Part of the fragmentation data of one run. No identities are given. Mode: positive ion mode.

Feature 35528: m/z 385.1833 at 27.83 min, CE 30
97.065 100
369.955 73
362.371 68
233.275 68
109.066 63
192.118 62

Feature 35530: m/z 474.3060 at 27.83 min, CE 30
88.112 100
176.558 31
83.356 30
114.350 30
159.623 30

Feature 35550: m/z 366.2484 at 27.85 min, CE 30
64.295 100
76.434 94
183.054 93
90.853 91
55.519 89
51.585 86

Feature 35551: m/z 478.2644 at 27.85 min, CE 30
99.044 100
371.951 80
88.112 77
59.060 70
123.080 63
185.059 63
181.962 58
97.065 57

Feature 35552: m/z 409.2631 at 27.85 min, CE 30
160.828 100
51.944 99
257.914 94
236.950 93
196.961 87
167.112 86
279.776 81

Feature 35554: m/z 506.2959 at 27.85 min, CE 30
88.112 100
99.044 49
97.065 46
462.405 39
145.104 39
123.081 36
157.961 35
81.912 35
82.016 35

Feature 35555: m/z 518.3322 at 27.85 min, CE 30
88.112 100
102.128 85
123.081 83
289.243 83
74.919 83
461.748 69
138.107 68
475.241 67
123.042 66
145.994 64

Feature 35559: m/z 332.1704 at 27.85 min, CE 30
101.060 100
75.639 91
71.302 89
56.729 88

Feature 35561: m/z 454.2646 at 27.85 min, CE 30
101.301 100
120.866 99
180.660 93
97.065 92
135.568 81
194.740 81

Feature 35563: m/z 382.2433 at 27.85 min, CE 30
195.132 100
52.187 86
146.089 85
293.581 84

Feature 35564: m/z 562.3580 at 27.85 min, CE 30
88.112 100
385.347 91
97.065 86
74.096 85
173.120 80
201.858 79
208.060 77

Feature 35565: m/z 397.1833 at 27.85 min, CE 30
80.671 100
206.123 87
378.235 86
98.977 86
56.381 81
173.614 78

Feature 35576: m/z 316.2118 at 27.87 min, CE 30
316.208 100
111.044 91
106.392 91
282.479 85
211.130 85
60.324 81
80.398 79
57.129 75

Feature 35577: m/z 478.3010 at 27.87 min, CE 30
99.044 100
97.065 71
335.197 62
340.158 52

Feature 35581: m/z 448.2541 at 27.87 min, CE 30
88.112 100
99.044 22
56.219 17
97.064 15
52.147 15
52.150 15
56.463 13
56.658 13

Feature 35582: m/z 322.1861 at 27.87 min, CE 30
55.359 100
248.617 98
121.852 94
62.216 93
177.548 93
51.739 93
129.674 87
121.625 87

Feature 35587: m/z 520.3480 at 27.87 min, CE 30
88.112 100
97.065 92
99.044 70
101.060 67
59.060 56
169.957 47

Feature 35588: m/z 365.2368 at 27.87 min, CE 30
104.992 100
112.873 79
106.990 78
228.058 74
169.936 65

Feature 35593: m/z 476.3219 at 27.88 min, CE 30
88.112 100
113.060 64
59.060 58
123.080 56
220.245 45
283.751 40
199.779 38
166.923 37

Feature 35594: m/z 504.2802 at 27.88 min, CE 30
88.112 100
97.065 63
102.128 47
59.060 45
497.904 36
259.874 33

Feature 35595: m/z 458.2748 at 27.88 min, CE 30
88.112 100
246.498 58
154.357 58
54.057 58
108.158 57
99.360 56
56.246 50
173.328 49
66.393 48

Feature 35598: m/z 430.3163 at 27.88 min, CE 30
88.112 100
98.078 42
58.003 41
267.764 35

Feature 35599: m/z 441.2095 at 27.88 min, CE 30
65.904 100
84.203 99
102.289 98
74.396 92
95.404 88
59.061 86
237.304 85
119.988 84
129.695 83
79.769 79

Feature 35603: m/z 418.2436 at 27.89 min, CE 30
88.112 100
74.097 61
160.314 43
117.027 40
164.466 37
77.724 35
50.097 35

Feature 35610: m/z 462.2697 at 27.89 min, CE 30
88.112 100
99.044 45
102.128 45
203.843 39

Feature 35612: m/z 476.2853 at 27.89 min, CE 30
88.112 100
59.060 87
97.065 65
102.128 61
74.096 53
219.794 50
51.925 50

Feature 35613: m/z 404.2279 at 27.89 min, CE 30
88.112 100
113.060 40
99.044 40
97.065 39
377.831 32
294.319 29
82.098 29

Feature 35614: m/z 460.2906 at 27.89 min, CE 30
88.112 100
59.060 64
123.898 51
119.086 51
97.064 48
376.809 42

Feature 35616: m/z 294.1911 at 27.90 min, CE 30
66.325 100
217.246 90
103.901 82

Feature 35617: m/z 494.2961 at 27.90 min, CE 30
97.064 100
217.783 88
181.917 85
482.990 81
357.381 71

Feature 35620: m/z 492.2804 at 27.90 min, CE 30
97.065 100
59.060 92
88.112 86
395.306 78

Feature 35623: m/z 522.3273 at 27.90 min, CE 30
99.044 100
88.112 92
123.080 75
172.090 66
101.059 66
87.960 65
272.750 64

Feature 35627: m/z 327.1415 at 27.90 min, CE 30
65.446 100
204.984 87
55.285 85
53.841 84
107.507 78
126.807 76
110.008 68

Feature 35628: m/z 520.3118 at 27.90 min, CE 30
88.112 100
123.080 76
97.064 69
57.969 68
102.128 66
75.894 65
512.221 61
211.889 61
59.064 61
299.832 55

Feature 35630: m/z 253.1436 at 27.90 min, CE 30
96.901 100
79.202 92
110.069 88
145.550 87
95.342 86
103.318 85
159.671 85
90.268 84
98.976 82

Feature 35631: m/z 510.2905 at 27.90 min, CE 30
71.892 100
186.067 98
328.870 92
163.111 87

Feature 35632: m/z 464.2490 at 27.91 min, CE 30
85.557 100
226.506 98
97.065 96
75.386 96
186.553 96
450.121 94
284.734 93
147.765 93
101.391 92
235.508 91

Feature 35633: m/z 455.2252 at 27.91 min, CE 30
251.276 100
397.425 98
312.942 94
281.106 92
243.046 91

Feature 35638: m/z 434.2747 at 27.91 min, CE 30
88.112 100
74.096 67
115.075 41
357.183 37
113.060 34
99.044 33
111.081 29

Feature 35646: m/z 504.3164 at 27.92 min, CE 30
88.112 100
84.763 41
102.127 40
88.608 39
179.654 35
184.451 34
127.664 33

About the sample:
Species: Caenorhabditis elegans
MS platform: Thermo Orbitrap ID-X Tribrid
Study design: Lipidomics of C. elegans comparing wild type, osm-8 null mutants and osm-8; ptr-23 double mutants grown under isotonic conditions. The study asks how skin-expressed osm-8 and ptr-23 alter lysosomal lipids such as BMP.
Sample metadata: genotype: osm-8(dr170) ptr-23(dr180) double mutant; material: whole worms (day 1 adults); medium: NGM plates with OP50, 51 mM NaCl; time: day 1 adult; method: positive mode lipidomics, C18
Study: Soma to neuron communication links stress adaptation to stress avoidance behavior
